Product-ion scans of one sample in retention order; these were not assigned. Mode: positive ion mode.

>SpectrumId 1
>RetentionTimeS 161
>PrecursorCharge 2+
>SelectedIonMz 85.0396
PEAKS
[92.4999,5],[91.6221,6],[87.7443,5],[85.0396,1000],[78.4597,7]
[69.2022,5],[68.0496,28],[65.3787,5],[59.4665,5],[57.0450,8]
//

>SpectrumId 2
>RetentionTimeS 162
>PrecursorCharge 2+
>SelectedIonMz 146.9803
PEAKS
[146.9803,21],[123.9644,1000],[120.0557,14],[106.0525,11],[105.9536,32]
[105.0447,25],[82.9375,16],[64.9274,130]
//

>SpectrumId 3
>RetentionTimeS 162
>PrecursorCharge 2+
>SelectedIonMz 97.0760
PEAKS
[97.0760,1000],[82.0525,59],[80.0494,107],[79.0542,9],[70.0652,95]
[69.0699,9],[69.0448,29],[68.0496,44],[57.0576,37],[56.0498,306]
[56.0134,19],[55.0546,26],[55.0181,6],[54.0341,14],[53.0389,6]
//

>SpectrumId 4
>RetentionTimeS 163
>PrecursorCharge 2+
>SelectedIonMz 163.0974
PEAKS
[163.0978,638],[146.0711,13],[140.0820,32],[136.0870,96],[123.0791,87]
[122.0713,667],[122.0474,43],[121.0761,16],[110.0713,19],[107.0703,32]
[101.0961,51],[97.0759,11],[95.0603,38],[89.0597,175],[83.0854,14]
[82.0525,43],[81.0447,686],[57.0702,190],[56.0497,16],[55.0546,95]
[54.0342,1000]
//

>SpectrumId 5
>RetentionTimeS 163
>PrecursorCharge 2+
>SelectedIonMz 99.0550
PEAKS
[114.2865,9],[99.0553,1000],[92.4792,8],[83.7173,7],[82.0651,223]
[82.0481,121],[81.0699,38],[81.0447,39],[72.0444,174],[71.0604,38]
[71.0492,15],[66.2059,10],[64.7035,7],[58.0654,118],[58.0528,17]
[58.0290,328],[57.0450,227],[56.0498,179],[56.0134,8],[55.0375,18]
[54.0342,20],[52.5365,7]
//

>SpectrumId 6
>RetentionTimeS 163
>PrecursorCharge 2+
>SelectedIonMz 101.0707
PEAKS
[101.0710,152],[84.0682,25],[83.0604,13],[60.0446,97],[59.0606,1000]
[58.0290,30],[57.0702,224],[57.0450,12],[56.0498,44],[55.0546,71]
//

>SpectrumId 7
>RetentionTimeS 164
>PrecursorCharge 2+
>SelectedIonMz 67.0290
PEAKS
[67.0292,1000],[65.0388,8]
//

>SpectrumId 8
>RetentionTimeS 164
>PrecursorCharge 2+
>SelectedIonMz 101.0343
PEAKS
[101.0346,93],[84.0682,27],[83.0603,13],[60.0446,100],[59.0606,1000]
[58.0290,35],[57.0702,279],[57.0450,10],[56.0498,48],[55.0546,83]
[53.0026,15]
//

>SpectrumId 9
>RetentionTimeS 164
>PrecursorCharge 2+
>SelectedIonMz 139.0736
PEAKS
[139.0746,276],[122.0713,100],[121.1011,58],[111.0077,178],[99.0426,50]
[98.0712,84],[98.0475,1000],[97.0760,41],[97.0646,62],[95.0855,61]
[93.0698,72],[83.0855,46],[81.0447,47],[69.0700,50],[69.0448,51]
[68.9972,198],[58.0290,89],[57.0531,23],[57.0450,41],[57.0212,222]
[56.0497,56],[55.0545,44]
//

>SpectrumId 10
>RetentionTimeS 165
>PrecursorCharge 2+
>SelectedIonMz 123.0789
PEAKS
[123.0791,65],[82.0526,1000]
//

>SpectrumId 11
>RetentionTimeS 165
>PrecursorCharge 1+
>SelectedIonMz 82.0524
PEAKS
[82.0525,1000],[71.0106,29],[67.0292,74],[55.0375,590],[54.0342,260]
//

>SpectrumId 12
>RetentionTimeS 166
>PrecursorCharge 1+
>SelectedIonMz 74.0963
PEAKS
[74.0964,1000],[56.0498,9]
//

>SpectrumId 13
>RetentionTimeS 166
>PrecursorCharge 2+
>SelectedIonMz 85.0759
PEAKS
[85.0760,1000],[68.0496,367],[58.0654,112],[57.0450,123]
//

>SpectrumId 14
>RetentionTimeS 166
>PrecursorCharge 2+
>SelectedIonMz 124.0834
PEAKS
[124.0869,1000],[83.0603,47],[83.0559,17],[83.0239,10],[82.0525,10]
//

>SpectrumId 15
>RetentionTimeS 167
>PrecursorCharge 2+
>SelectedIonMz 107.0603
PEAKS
[122.1924,42],[109.4248,39],[107.0603,260],[91.0544,57],[89.0597,1000]
[86.3391,41],[85.5009,39],[85.2189,36],[80.0493,52],[79.0472,37]
[77.5997,38],[72.8355,37],[69.2461,45],[66.0340,722],[63.0441,62]
[63.0011,36],[60.8775,41],[60.0517,35],[54.1459,34],[51.8586,35]
//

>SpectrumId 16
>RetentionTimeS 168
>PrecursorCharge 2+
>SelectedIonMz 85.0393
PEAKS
[85.0396,1000],[68.0496,45],[58.0654,11],[57.0450,12],[56.0497,6]
//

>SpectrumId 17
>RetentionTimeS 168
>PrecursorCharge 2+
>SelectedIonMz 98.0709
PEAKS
[98.0712,1000],[81.0447,575],[71.0604,35],[70.0652,12],[57.0450,223]
[57.0212,33],[56.0498,39],[56.0372,36],[54.0342,148]
//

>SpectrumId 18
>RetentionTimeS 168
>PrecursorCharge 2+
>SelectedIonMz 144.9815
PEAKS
[144.9821,27],[131.9618,11],[121.9661,1000],[103.9554,43],[89.0597,33]
[80.9394,16],[62.9292,130],[57.0702,31]
//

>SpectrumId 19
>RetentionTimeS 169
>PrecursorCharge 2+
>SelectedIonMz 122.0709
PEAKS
[122.0713,1000],[105.0447,13],[95.0604,107],[82.0525,55],[82.0481,7]
[81.0447,137],[81.0210,25],[68.0496,17],[62.9292,15],[58.0290,9]
[54.0342,121]
//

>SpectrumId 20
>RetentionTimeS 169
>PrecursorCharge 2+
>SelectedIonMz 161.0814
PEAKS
[161.0822,1000],[138.0662,36],[135.0663,43],[134.0713,186],[133.0647,24]
[121.0635,279],[120.0556,654],[119.0604,97],[111.0553,31],[108.0555,32]
[107.0604,31],[96.0443,89],[95.0603,101],[94.0525,23],[93.0447,311]
[92.0495,41],[87.0439,27],[79.0291,218],[68.0496,214],[67.0291,39]
[54.0341,30],[52.0185,14]
//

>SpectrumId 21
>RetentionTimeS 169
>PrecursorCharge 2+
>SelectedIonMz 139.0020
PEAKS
[122.0713,132],[121.1010,56],[112.0869,32],[111.0916,21],[111.0077,194]
[98.0963,24],[98.0713,93],[98.0475,1000],[97.0761,117],[97.0648,87]
[95.0855,58],[93.0699,67],[81.0446,63],[72.0808,20],[69.0698,19]
[69.0447,32],[68.9972,248],[58.0289,57],[57.0450,54],[57.0212,140]
[56.0497,82],[55.0545,25]
//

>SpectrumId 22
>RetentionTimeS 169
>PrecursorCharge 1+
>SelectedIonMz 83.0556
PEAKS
[56.0498,1000],[56.0134,27],[55.0545,271]
//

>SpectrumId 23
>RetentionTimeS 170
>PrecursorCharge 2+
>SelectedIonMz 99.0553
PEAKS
[106.6169,15],[99.0553,1000],[91.6227,15],[83.4863,14],[82.0652,156]
[82.0480,99],[81.0698,26],[81.0005,16],[79.8124,15],[79.0543,15]
[73.7113,14],[72.0444,164],[71.0604,28],[71.0491,16],[67.7015,14]
[64.1347,13],[59.2715,14],[58.0654,132],[58.0290,283],[57.0451,192]
[56.0498,143],[51.8415,13]
//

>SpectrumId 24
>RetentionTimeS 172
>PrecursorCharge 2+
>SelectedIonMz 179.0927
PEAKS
[179.0927,169],[161.0820,36],[138.0661,14],[137.0822,1000],[120.0556,37]
[110.0713,28],[97.0396,99],[96.0556,21],[95.0603,228],[69.0448,14]
[68.0496,41],[56.0134,107]
//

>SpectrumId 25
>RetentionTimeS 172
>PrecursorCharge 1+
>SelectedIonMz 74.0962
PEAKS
[74.0964,1000],[56.0498,8]
//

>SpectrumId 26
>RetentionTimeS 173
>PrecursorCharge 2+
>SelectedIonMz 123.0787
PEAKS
[123.0791,52],[82.0525,1000]
//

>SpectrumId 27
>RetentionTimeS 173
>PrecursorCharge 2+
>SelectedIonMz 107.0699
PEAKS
[105.0699,17],[104.8615,10],[94.9251,11],[92.2184,10],[91.0541,25]
[89.0597,408],[80.0494,62],[79.0542,48],[66.0340,1000],[63.0442,21]
[56.0497,17]
//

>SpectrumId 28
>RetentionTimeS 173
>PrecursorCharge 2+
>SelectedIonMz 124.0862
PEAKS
[144.3199,40],[128.6980,33],[124.0869,1000],[105.1092,28],[96.1991,28]
[94.3757,29],[94.0493,31],[83.0604,29],[77.9973,33],[70.2008,27]
[67.7653,28],[56.6775,22],[55.0934,22],[50.3175,29]
//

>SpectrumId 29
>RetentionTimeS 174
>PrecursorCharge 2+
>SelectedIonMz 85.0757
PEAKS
[85.0759,1000],[68.0495,267]
//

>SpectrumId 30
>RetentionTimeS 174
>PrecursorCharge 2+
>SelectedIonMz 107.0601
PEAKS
[107.0604,196],[91.0542,12],[89.0597,209],[80.0495,39],[79.0543,36]
[66.0340,1000],[63.0442,13],[56.0498,11]
//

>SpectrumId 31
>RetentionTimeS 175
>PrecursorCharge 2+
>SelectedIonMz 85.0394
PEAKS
[85.0396,1000],[68.0496,27],[58.0654,8],[57.0450,11],[56.0497,6]
//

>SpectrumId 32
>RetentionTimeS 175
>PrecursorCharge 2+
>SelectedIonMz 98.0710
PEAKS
[115.8797,6],[98.0713,1000],[95.3759,7],[91.6230,12],[91.6207,7]
[85.3441,6],[81.0447,552],[80.5999,7],[78.0808,6],[77.3891,6]
[71.0604,16],[70.7907,6],[70.0652,36],[65.9813,7],[61.8909,6]
[57.0450,223],[57.0212,29],[56.0497,38],[56.0372,46],[54.0342,147]
//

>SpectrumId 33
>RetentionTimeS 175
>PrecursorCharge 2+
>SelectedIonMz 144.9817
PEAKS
[144.9822,25],[121.9661,1000],[103.9554,40],[89.0597,18],[80.9394,16]
[62.9292,124],[57.0702,15]
//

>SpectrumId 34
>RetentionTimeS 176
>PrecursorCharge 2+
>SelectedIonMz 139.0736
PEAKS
[139.0746,246],[122.0713,95],[121.1012,44],[112.0869,41],[112.0505,39]
[111.0077,154],[99.0427,43],[98.0713,117],[98.0475,1000],[97.0760,108]
[97.0646,47],[95.0854,43],[93.0698,47],[81.0447,46],[72.0808,34]
[69.0699,42],[68.9972,172],[58.0290,79],[57.0450,63],[57.0212,204]
[56.0498,76],[55.0545,49]
//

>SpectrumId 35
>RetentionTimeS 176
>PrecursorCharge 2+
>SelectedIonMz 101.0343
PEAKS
[101.0346,95],[84.0683,21],[83.0603,16],[60.0446,81],[59.0606,1000]
[58.0290,17],[57.0702,291],[56.0498,45],[55.0546,83],[53.0025,19]
//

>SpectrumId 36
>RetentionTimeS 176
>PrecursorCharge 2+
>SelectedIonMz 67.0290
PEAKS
[67.0543,17],[67.0292,1000]
//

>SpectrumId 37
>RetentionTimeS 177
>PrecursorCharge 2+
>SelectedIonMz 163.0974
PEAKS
[170.1772,50],[163.0977,559],[136.0872,75],[123.0791,51],[122.0712,341]
[112.2135,46],[107.0703,188],[101.0961,182],[95.5916,41],[89.0596,1000]
[87.7431,39],[83.0854,74],[81.0447,271],[78.9408,40],[66.8506,37]
[57.6869,33],[57.0702,942],[55.0545,411],[54.5348,38],[54.0342,456]
//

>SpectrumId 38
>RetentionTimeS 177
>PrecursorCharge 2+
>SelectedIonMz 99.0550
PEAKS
[116.9578,5],[99.0553,1000],[91.6216,8],[82.0651,115],[82.0481,102]
[81.0700,37],[81.0447,7],[79.0542,21],[72.0444,136],[71.0604,26]
[71.0491,24],[58.0654,56],[58.0528,25],[58.0290,338],[57.0450,265]
[56.0498,107],[55.0374,23],[54.0342,12]
//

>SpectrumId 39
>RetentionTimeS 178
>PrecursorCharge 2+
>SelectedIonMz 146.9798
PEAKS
[146.9803,23],[133.9598,11],[123.9644,1000],[120.0557,11],[105.9537,41]
[105.0448,31],[82.9375,18],[64.9274,127]
//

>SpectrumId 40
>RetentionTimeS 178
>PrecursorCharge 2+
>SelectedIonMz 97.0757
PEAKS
[97.0760,1000],[82.0526,50],[80.0495,86],[79.0543,15],[70.0652,92]
[69.0700,15],[69.0448,31],[69.0335,7],[68.0496,41],[67.0417,8]
[57.0576,27],[56.0498,283],[56.0372,46],[56.0134,42],[55.0546,36]
[55.0181,7],[54.0342,14],[53.0389,8]
//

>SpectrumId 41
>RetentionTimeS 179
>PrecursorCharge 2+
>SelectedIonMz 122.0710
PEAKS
[122.0713,1000],[105.0448,13],[95.0604,98],[82.0526,56],[81.0447,135]
[81.0209,37],[68.0496,19],[62.9293,17],[54.0342,107]
//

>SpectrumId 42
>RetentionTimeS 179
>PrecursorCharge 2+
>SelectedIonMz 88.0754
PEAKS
[88.0757,1000],[72.9981,17],[70.0652,275],[60.0446,10]
//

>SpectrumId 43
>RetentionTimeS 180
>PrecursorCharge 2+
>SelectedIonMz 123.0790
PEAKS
[123.0795,50],[82.0525,1000]
//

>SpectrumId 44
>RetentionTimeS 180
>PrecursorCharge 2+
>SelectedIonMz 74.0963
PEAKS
[74.0964,1000],[56.0498,8]
//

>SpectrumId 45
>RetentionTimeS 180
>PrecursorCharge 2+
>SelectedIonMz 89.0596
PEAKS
[89.0596,1000],[72.0444,231],[72.0218,47],[71.0685,61],[63.5221,41]
[61.1211,42],[60.7253,36],[60.0572,46],[58.0290,233],[56.9008,41]
[51.7141,36]
//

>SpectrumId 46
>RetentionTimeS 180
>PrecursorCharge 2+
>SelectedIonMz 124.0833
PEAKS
[124.0869,1000],[97.0760,5],[83.0603,44],[83.0559,18],[83.0239,14]
[82.0525,12],[81.0447,9],[56.0498,6]
//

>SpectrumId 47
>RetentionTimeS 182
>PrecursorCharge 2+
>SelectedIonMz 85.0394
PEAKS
[85.0396,1000],[68.0496,19],[58.0654,6],[57.0450,7]
//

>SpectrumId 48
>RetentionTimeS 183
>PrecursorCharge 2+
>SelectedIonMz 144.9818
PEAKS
[144.9822,25],[131.9617,14],[121.9661,1000],[103.9555,47],[89.0597,17]
[80.9394,17],[62.9292,133],[57.0702,15]
//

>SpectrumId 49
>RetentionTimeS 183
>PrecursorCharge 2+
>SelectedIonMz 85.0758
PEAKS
[85.0760,1000],[68.0496,443],[58.0654,103],[57.0450,107]
//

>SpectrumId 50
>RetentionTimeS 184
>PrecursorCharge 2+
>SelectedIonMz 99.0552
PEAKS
[99.0553,1000],[82.0651,133],[82.0481,83],[82.0419,11],[81.0699,32]
[81.0447,21],[80.9937,6],[79.0541,6],[72.0444,137],[71.5065,6]
[71.0604,25],[71.0491,9],[68.0496,8],[60.0446,7],[58.0654,94]
[58.0528,24],[58.0290,373],[57.0450,270],[56.0498,109],[55.0545,6]
[55.0375,9],[54.0342,6]
//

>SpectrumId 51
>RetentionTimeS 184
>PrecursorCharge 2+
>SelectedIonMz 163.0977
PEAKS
[163.0977,226],[122.0712,212],[121.0284,1000],[119.0491,98],[101.0960,101]
[95.0491,258],[91.6235,59],[91.6211,178],[91.0542,285],[89.0596,408]
[83.0855,80],[81.0447,105],[57.0702,597],[55.0545,197],[54.0342,178]
//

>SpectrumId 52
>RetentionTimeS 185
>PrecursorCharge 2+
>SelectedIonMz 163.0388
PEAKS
[178.7661,5],[163.0390,1000],[140.0818,9],[136.0870,16],[123.0791,8]
[122.0713,159],[121.0284,96],[101.0960,18],[95.0491,24],[91.6228,6]
[91.0542,23],[89.9368,5],[89.0597,58],[83.0855,14],[82.0526,16]
[81.0448,191],[68.9972,7],[57.0702,63],[55.0545,27],[54.0342,264]
//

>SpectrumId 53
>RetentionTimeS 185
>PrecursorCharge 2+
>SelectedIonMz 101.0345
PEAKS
[101.0346,115],[84.0682,19],[83.0603,12],[60.0446,104],[59.0606,1000]
[58.0290,25],[57.0702,254],[56.0498,41],[55.0546,77],[53.0026,16]
//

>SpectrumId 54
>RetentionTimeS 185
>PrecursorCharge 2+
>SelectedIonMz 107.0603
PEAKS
[107.0604,190],[91.0543,24],[89.0597,217],[80.0495,17],[79.0542,24]
[66.0340,1000],[63.0443,20],[56.0498,28]
//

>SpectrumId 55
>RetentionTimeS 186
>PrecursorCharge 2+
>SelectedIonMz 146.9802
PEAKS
[146.9804,27],[129.0699,151],[123.9644,1000],[105.9537,35],[82.9376,16]
[64.9274,134]
//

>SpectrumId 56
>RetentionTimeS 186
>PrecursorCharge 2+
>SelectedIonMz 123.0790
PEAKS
[123.0791,52],[82.0526,1000]
//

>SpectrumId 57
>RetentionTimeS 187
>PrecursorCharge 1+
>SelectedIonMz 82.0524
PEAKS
[82.0526,1000],[66.0384,93],[55.0375,985],[54.0341,450]
//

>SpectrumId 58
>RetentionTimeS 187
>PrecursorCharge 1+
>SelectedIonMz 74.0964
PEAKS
[74.0964,1000],[56.0498,11]
//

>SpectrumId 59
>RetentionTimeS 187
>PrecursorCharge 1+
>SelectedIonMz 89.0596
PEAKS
[89.0597,1000],[72.0444,135],[71.0685,71],[67.0043,23],[58.0290,118]
//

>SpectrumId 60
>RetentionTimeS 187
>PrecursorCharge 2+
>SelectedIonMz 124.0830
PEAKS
[83.0604,1000],[83.0560,383],[83.0240,344],[82.0526,287]
//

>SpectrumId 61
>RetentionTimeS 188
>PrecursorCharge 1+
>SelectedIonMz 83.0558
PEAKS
[56.0498,1000],[56.0134,47],[55.0546,245],[55.0294,13]
//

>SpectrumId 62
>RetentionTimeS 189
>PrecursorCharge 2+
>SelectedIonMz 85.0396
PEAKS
[85.0396,1000],[68.0496,27],[58.0654,8]
//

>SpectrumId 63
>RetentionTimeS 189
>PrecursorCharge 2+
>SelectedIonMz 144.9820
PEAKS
[144.9823,23],[131.9618,12],[121.9661,1000],[103.9554,46],[89.0597,50]
[80.9394,17],[62.9292,127],[57.0702,42]
//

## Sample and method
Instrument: Thermo Exactive Plus Orbitrap
This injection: run type: blank; method: HILIC, positive mode
Dataset: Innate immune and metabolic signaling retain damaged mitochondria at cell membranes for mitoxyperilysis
